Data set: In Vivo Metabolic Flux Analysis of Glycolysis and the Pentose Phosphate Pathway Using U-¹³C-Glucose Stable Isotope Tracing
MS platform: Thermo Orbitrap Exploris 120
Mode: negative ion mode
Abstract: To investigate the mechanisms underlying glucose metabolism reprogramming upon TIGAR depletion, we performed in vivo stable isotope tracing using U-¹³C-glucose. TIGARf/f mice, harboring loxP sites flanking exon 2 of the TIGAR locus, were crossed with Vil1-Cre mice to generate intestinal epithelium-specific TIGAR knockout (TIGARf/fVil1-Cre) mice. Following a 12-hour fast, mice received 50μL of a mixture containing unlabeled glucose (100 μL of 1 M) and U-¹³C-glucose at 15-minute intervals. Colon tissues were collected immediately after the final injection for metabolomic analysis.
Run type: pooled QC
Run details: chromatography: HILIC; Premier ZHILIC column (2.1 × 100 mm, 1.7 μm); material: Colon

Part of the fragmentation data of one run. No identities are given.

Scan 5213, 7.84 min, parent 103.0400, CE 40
59.014[999];76.007[867]

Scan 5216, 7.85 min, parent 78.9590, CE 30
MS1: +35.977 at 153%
78.959[999];78.919[141];79.018[58];78.914[33]

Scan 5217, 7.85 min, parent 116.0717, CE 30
99.926[999];116.072[341]

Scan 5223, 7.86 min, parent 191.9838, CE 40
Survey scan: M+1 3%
59.014[999];132.971[170];176.961[98];141.240[35];52.468[32];77.514[31];95.165[28]

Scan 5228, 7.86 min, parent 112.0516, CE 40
97.931[999]

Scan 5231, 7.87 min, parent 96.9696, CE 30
78.959[999];96.970[766]

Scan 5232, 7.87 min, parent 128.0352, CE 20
128.035[999];116.861[62];125.849[60]

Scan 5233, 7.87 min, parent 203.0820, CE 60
59.014[999];201.071[433];181.190[58];69.934[50];135.106[47]

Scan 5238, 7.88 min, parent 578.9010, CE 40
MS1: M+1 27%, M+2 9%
202.079[999];203.087[748];201.072[345];480.926[242];578.905[214];366.892[182];313.821[180];78.959[162];
295.810[135];560.892[120];158.925[86];498.929[44];414.482[38];462.908[37];53.034[36];211.089[35];
187.236[33]

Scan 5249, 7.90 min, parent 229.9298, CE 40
202.079[999];203.087[903];201.072[323];101.856[35]

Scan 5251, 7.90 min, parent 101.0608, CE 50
101.061[999];54.794[136];54.842[127]

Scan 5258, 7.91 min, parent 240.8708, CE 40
240.871[999];202.079[972];203.087[822];201.071[385];59.014[284];162.893[196];222.861[87];137.966[44]

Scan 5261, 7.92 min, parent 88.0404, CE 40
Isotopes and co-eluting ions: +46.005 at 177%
88.040[999];52.948[46];69.760[45];66.970[42];53.815[38]

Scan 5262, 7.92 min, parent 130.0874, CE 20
130.087[999];130.029[120]

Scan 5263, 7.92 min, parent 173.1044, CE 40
154.948[999];131.083[100];76.970[77]

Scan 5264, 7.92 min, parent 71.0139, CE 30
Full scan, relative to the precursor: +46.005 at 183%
71.014[999];54.564[342]

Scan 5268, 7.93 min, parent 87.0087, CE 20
57.079[999]

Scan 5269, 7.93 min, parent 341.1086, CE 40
202.079[999];203.087[856];201.072[402]

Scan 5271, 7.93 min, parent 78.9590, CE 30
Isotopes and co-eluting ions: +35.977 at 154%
78.959[999];73.689[32]

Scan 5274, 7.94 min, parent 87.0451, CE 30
87.045[999];79.602[543];55.112[518]

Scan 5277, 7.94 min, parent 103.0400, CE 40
59.014[999];76.007[943];103.040[430]

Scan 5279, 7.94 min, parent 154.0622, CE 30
112.052[999];154.063[959];131.000[422];54.398[395];65.845[379];133.770[377];53.555[358];63.747[356]

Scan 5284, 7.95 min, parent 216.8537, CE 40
199.851[999];116.929[848];216.854[699];59.014[273];202.079[130];203.087[122];174.992[88];99.926[50];
201.071[49]

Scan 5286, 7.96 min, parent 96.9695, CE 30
78.959[999];96.970[565];75.955[65]

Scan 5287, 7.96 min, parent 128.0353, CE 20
128.035[999];83.170[80];92.851[72]

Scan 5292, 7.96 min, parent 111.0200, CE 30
111.020[999];111.010[247];111.030[221];111.000[218]

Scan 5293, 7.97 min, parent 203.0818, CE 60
59.014[999];201.071[382];61.018[51];93.008[47]

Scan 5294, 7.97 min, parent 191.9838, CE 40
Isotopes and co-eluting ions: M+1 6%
59.014[999];132.971[162];176.960[78];50.065[29]

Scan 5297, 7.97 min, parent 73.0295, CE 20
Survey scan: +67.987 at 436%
56.514[999];55.332[966];67.585[944];56.805[895];56.327[829]

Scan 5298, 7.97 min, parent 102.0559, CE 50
57.993[999];96.430[832];64.417[823]
